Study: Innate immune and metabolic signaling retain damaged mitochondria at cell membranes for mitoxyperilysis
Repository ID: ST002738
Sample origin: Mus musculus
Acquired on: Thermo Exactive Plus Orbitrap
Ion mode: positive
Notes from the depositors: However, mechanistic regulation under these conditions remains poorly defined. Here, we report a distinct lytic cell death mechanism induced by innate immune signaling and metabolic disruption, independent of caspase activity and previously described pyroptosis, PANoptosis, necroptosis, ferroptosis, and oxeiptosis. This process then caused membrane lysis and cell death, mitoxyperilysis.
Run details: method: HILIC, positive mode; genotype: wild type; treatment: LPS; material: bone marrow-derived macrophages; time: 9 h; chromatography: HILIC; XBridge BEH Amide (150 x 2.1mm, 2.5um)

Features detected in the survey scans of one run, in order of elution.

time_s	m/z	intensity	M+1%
1044	685.071	5.7e5	-
1044	521.068	5.4e5	-
1044	374.090	5.0e5	-
1044	392.033	4.5e5	-
1044	439.064	4.0e5	-
1044	422.105	3.6e5	-
1044	448.153	3.2e5	-
1044	652.524	2.8e5	-
1044	578.021	2.5e5	-
1047	708.038	3.4e6	22
1047	216.022	3.0e6	-
1047	790.040	2.8e6	-
1047	872.043	2.1e6	-
1047	327.051	9.8e5	-
1047	775.527	7.8e5	23
1047	573.059	4.9e5	-
1047	817.029	4.6e5	59
1047	693.524	4.6e5	-
1047	359.959	3.7e5	-
1047	491.057	3.4e5	-
1047	113.964	3.3e5	-
1047	90.055	3.2e5	-
1047	767.074	3.1e5	-
1047	301.140	2.9e5	-
1047	120.065	2.7e5	-
1047	425.049	2.6e5	-
1047	824.033	2.3e5	-
1049	858.027	3.4e6	31
1049	202.006	2.2e6	-
1049	850.521	1.9e6	-
1049	313.035	9.7e5	-
1049	343.045	9.5e5	-
1049	734.526	5.3e5	88
1049	477.042	5.1e5	-
1049	507.052	5.0e5	-
1049	566.921	4.8e5	-
1049	104.964	4.7e5	-
1049	589.054	4.7e5	-
1049	839.036	3.3e5	-
1049	899.032	3.3e5	-
1049	671.058	3.3e5	-
1049	529.889	2.7e5	-
1049	91.622	2.7e5	-
1049	753.058	2.3e5	-
1051	809.521	1.9e6	20
1051	768.519	1.5e6	20
1051	891.524	1.3e6	29
1051	299.019	1.1e6	-
1051	727.519	9.7e5	-
1051	686.516	7.6e5	-
1051	851.024	7.0e5	-
1051	892.025	6.5e5	55
1051	810.023	5.9e5	63
1051	769.021	5.9e5	51
1051	545.028	5.7e5	-
1051	645.515	3.5e5	-
1051	709.031	3.4e5	-
1051	154.977	2.6e5	-
1051	187.063	2.3e5	-
1053	148.034	1.0e6	-
1053	558.048	7.0e5	-
1053	476.046	5.9e5	-
1053	289.038	2.6e5	-
1056	312.040	1.2e6	-
1056	721.517	2.6e5	-
1056	354.008	2.5e5	-
1056	496.018	2.3e5	-
1056	251.032	2.3e5	-
1058	701.520	2.2e6	-
1058	783.522	1.5e6	-
1058	245.063	1.2e6	-
1058	237.045	1.1e6	-
1058	319.048	1.1e6	-
1058	619.517	8.2e5	-
1058	753.511	7.6e5	-
1058	743.023	5.9e5	-
1058	877.013	3.6e5	-
1060	702.046	3.4e6	23
1060	724.028	3.4e6	19
1060	806.031	2.4e6	-
1060	784.049	2.3e6	26
1060	478.021	1.8e6	-
1060	565.053	1.7e6	-
1060	742.522	1.7e6	-
1060	660.519	1.6e6	-
1060	888.034	1.5e6	-
1060	308.090	1.2e6	-
1060	897.523	1.2e6	69
1060	647.056	1.2e6	-
1060	824.524	1.2e6	65
1060	866.051	1.1e6	-
1060	816.022	8.6e5	-
1060	756.026	8.6e5	-
1060	811.061	6.8e5	-
1060	734.019	6.3e5	-
1060	210.017	6.1e5	-
1060	784.024	6.0e5	-
1060	729.058	5.6e5	-
1060	311.019	4.7e5	-
1060	835.516	4.5e5	-
1060	627.993	3.9e5	-
1060	332.166	3.7e5	-
1060	278.072	3.1e5	-
1062	405.022	3.3e6	-
1062	487.026	2.9e6	-
1062	733.033	2.5e6	-
1062	733.518	2.3e6	-
1062	774.519	2.3e6	-
1062	815.521	2.2e6	-
1062	815.036	1.9e6	-
1062	692.516	1.7e6	-
1062	390.988	1.7e6	-
1062	856.521	1.6e6	-
1062	369.006	1.6e6	-
1062	747.023	1.5e6	-
1062	651.516	1.5e6	-
1062	669.037	1.2e6	-
1062	148.060	1.1e6	-
1062	472.991	1.0e6	-
1062	174.998	8.6e5	-
1062	775.021	8.3e5	-
1062	174.014	8.2e5	-
1062	857.022	7.6e5	-
1062	693.015	6.9e5	-
1062	610.514	6.8e5	-
1062	494.973	6.1e5	-
1062	421.131	5.5e5	-
1062	658.978	5.5e5	-
1062	652.018	5.4e5	-
1062	288.202	5.1e5	-
1062	740.981	4.7e5	-
1062	576.976	4.5e5	-
1062	377.105	4.4e5	-
1062	554.994	4.1e5	-
1062	791.998	2.7e5	-
1062	636.996	2.4e5	-
1065	628.064	1.1e6	-
1065	548.083	1.0e6	-
1065	382.056	9.0e5	-
1065	546.063	8.4e5	-
1065	710.067	8.0e5	-
1065	360.074	7.4e5	-
1067	221.018	3.1e6	-
1067	619.196	3.1e6	-
1067	296.065	2.7e6	-
1067	384.076	2.3e6	-
1067	845.038	1.8e6	-
1067	772.107	1.7e6	-
1067	804.038	1.6e6	51
1067	466.079	1.1e6	-
1067	459.030	1.1e6	-
1067	105.104	9.4e5	-
1067	86.096	8.8e5	-
1067	362.979	7.0e5	-
1067	281.088	6.0e5	-
1067	280.977	5.9e5	-
1067	822.983	3.4e5	-
1067	668.995	3.3e5	-
1069	295.024	3.3e6	-
1069	687.101	3.0e6	-
1069	152.032	2.8e6	-
1069	523.097	2.6e6	-
1069	605.100	2.2e6	-
1069	530.146	2.2e6	-
1069	612.147	2.0e6	-
1069	763.036	2.0e6	-
1069	886.041	1.7e6	-
1069	359.090	1.6e6	-
1069	423.140	1.5e6	-
1069	769.103	1.2e6	-
1069	195.995	1.2e6	-
1069	722.035	1.2e6	56
1069	681.033	9.8e5	68
1069	640.033	9.3e5	-
1069	763.537	8.8e5	-
1069	541.034	8.5e5	-
1069	845.540	7.4e5	-
1069	762.994	6.5e5	46
1069	886.541	6.2e5	-
1069	623.035	5.9e5	-
1069	192.037	5.3e5	-
1069	377.027	5.2e5	-
1069	347.024	4.6e5	-
1069	84.044	3.9e5	-
1071	441.094	3.3e6	14
1071	445.122	1.5e6	-
1071	598.990	1.1e6	-
1071	414.983	1.1e6	-
1071	332.980	1.1e6	-
1071	557.989	1.0e6	-
1071	721.993	8.1e5	-
1071	516.988	7.7e5	-
1071	310.998	7.5e5	-
1071	549.108	7.0e5	-
1071	713.111	6.6e5	-
1071	496.987	6.2e5	-
1071	527.125	5.7e5	-
1071	578.989	4.9e5	-
1071	414.999	4.8e5	-
1071	844.996	4.2e5	-
1071	393.017	3.7e5	-
1071	885.998	3.3e5	-
1071	528.986	2.8e5	-
1073	692.006	2.9e6	-
1073	774.009	2.2e6	-
1073	856.011	1.4e6	-
1073	726.510	1.0e6	-
1073	680.992	9.5e5	-
1073	639.991	9.0e5	-
1073	767.511	7.8e5	-
1073	562.463	7.3e5	-
1073	803.995	6.4e5	-
1073	200.974	5.8e5	-
1073	282.977	5.7e5	-
1073	849.514	5.5e5	-
1073	293.949	5.2e5	-
1073	271.966	5.1e5	-
1073	214.969	4.8e5	-
1073	375.952	4.4e5	-
1073	306.870	4.4e5	-
1073	364.980	3.9e5	-
1073	392.033	3.8e5	-
1073	634.881	3.7e5	-
1073	166.934	3.4e5	-
1073	178.993	3.3e5	-
1073	414.015	3.1e5	-
1073	497.003	2.6e5	-
1073	356.043	2.3e5	-
1076	432.920	3.3e6	8
1076	574.944	3.2e6	-
1076	514.924	3.1e6	9
1076	410.938	2.3e6	-
1076	802.476	1.0e6	-
1076	460.977	8.2e5	-
1076	656.947	7.9e5	-
1076	284.888	7.8e5	-
1076	400.067	7.7e5	-
1076	388.873	6.7e5	-
1076	542.981	6.3e5	-
1076	555.924	5.6e5	-
1076	470.876	5.4e5	-
1076	124.937	5.1e5	-
1076	685.509	5.1e5	-
1076	646.075	5.0e5	-
1076	373.957	4.9e5	-
1076	552.880	4.6e5	-
1076	564.073	4.4e5	-
1076	883.934	4.3e5	-
1076	496.018	4.2e5	-
1076	621.987	4.1e5	-
1076	318.953	4.0e5	-
1076	890.515	4.0e5	-
1076	62.982	3.3e5	-
1076	482.960	3.3e5	-
1076	716.884	2.9e5	-
1076	253.008	2.8e5	-
1078	760.973	3.0e6	17
1078	556.468	1.7e6	-
1078	168.099	1.6e6	-
1078	679.471	1.5e6	-
1078	473.964	1.5e6	-
1078	274.990	1.4e6	-
1078	146.117	1.2e6	-
1078	674.032	1.2e6	-
1078	296.971	1.1e6	-
1078	652.051	1.0e6	-
1078	378.974	9.2e5	-
1078	250.102	8.9e5	-
1078	619.478	8.3e5	-
1078	660.479	6.4e5	-
1078	687.513	6.4e5	-
1078	884.478	6.2e5	-
1078	719.930	6.0e5	-
1078	701.480	5.8e5	-
1078	825.028	5.3e5	-
1078	667.938	5.2e5	-
1078	742.482	5.0e5	-
1078	637.927	4.8e5	-
1078	159.996	4.7e5	-
1078	473.922	4.2e5	-
1078	660.520	3.2e5	-
1078	580.986	2.9e5	-
1078	537.963	2.7e5	-
1078	446.983	2.6e5	-
1078	269.043	2.6e5	-
1080	724.033	3.0e6	21
1080	842.933	2.7e6	17
1080	806.035	2.6e6	25
1080	232.016	2.3e6	-
1080	761.473	1.2e6	-
1080	696.014	1.2e6	-
1080	515.467	1.0e6	-
1080	106.050	8.6e5	-
1080	728.514	8.5e5	-
1080	537.476	6.5e5	-
1080	824.485	5.5e5	-
1080	291.954	5.1e5	-
1080	282.178	4.2e5	-
1080	236.951	4.2e5	-
1080	723.950	4.0e5	-
1080	743.026	3.3e5	-
1080	496.474	3.3e5	-
1080	578.978	2.9e5	-
1082	638.470	1.7e6	-
1082	888.038	1.4e6	27
1082	865.527	6.4e5	69
1082	260.196	6.1e5	-
1082	784.025	4.1e5	-
1082	304.160	3.5e5	-
1082	865.485	3.3e5	-
1082	578.021	2.8e5	-
1085	588.038	3.5e6	-
1085	506.036	2.8e6	-
1085	801.974	2.8e6	15
1085	842.974	2.1e6	20
1085	883.977	1.7e6	20
1085	752.042	1.4e6	-
1085	229.079	1.3e6	-
1085	824.526	1.0e6	-
1085	843.476	1.0e6	-
1085	575.947	4.7e5	-
1085	468.166	3.9e5	-
1087	216.063	7.0e5	-
1087	836.008	3.1e5	-
1089	177.025	3.4e6	-
1089	587.039	1.2e6	-
1089	505.036	9.6e5	-
1089	259.027	7.9e5	-
1089	751.043	3.6e5	-
1089	872.494	3.3e5	-
1089	833.047	2.7e5	-
1089	346.027	2.6e5	-
1091	341.030	1.9e6	-
1091	720.514	1.9e6	-
1091	720.473	1.2e6	45
1091	423.033	8.8e5	-
1091	829.002	6.2e5	-
1091	679.973	5.7e5	-
1091	566.921	4.9e5	-
1091	669.042	4.7e5	-
1091	572.502	4.4e5	-
1091	554.971	3.7e5	-
1091	155.043	3.4e5	-
1091	501.995	2.5e5	-
1094	843.518	3.1e6	17
1094	712.083	2.7e6	15
1094	638.010	1.9e6	-
1094	794.085	1.5e6	23
1094	159.076	1.2e6	-
1094	876.088	1.1e6	-
1094	176.103	1.0e6	-
1094	597.971	7.8e5	-
1094	499.147	7.3e5	-
1094	248.061	6.8e5	-
1094	818.551	6.7e5	-
1094	777.549	6.1e5	-
1094	736.549	5.1e5	-
1094	695.546	4.3e5	-
1094	177.061	3.8e5	-
1094	417.143	3.2e5	-
1094	654.546	2.7e5	-
1094	800.979	2.7e5	-
1094	694.023	2.3e5	-
1096	859.551	4.5e5	-
1098	257.012	5.8e5	-
1098	846.024	4.6e5	-
1098	346.040	2.3e5	-
1100	544.971	3.3e6	-
1100	749.976	3.3e6	-
1100	820.942	3.2e6	-
1100	142.938	3.0e6	-
1100	790.977	2.5e6	16
1100	586.474	2.1e6	-
1100	831.979	2.0e6	21
1100	633.006	1.8e6	-
1100	872.980	1.7e6	19
1100	611.024	1.7e6	-
1100	668.477	1.7e6	-
1100	654.988	1.7e6	-
1100	627.475	1.5e6	-
1100	709.477	1.4e6	-
1100	736.991	1.3e6	-
1100	750.478	1.2e6	-
1100	166.916	1.2e6	-
1100	791.479	1.2e6	-
1100	545.473	1.0e6	-
1100	818.994	8.4e5	23
1100	301.037	8.0e5	-
1100	636.990	7.4e5	-
1100	873.482	7.0e5	-
1100	677.990	6.9e5	-
1100	279.055	6.9e5	-
1100	383.040	6.6e5	-
1100	749.934	6.5e5	-
1100	790.937	6.3e5	-
1100	589.043	5.7e5	-
1100	759.993	5.2e5	-
1100	800.995	4.6e5	-
1100	718.992	4.5e5	-
1100	803.519	4.3e5	-
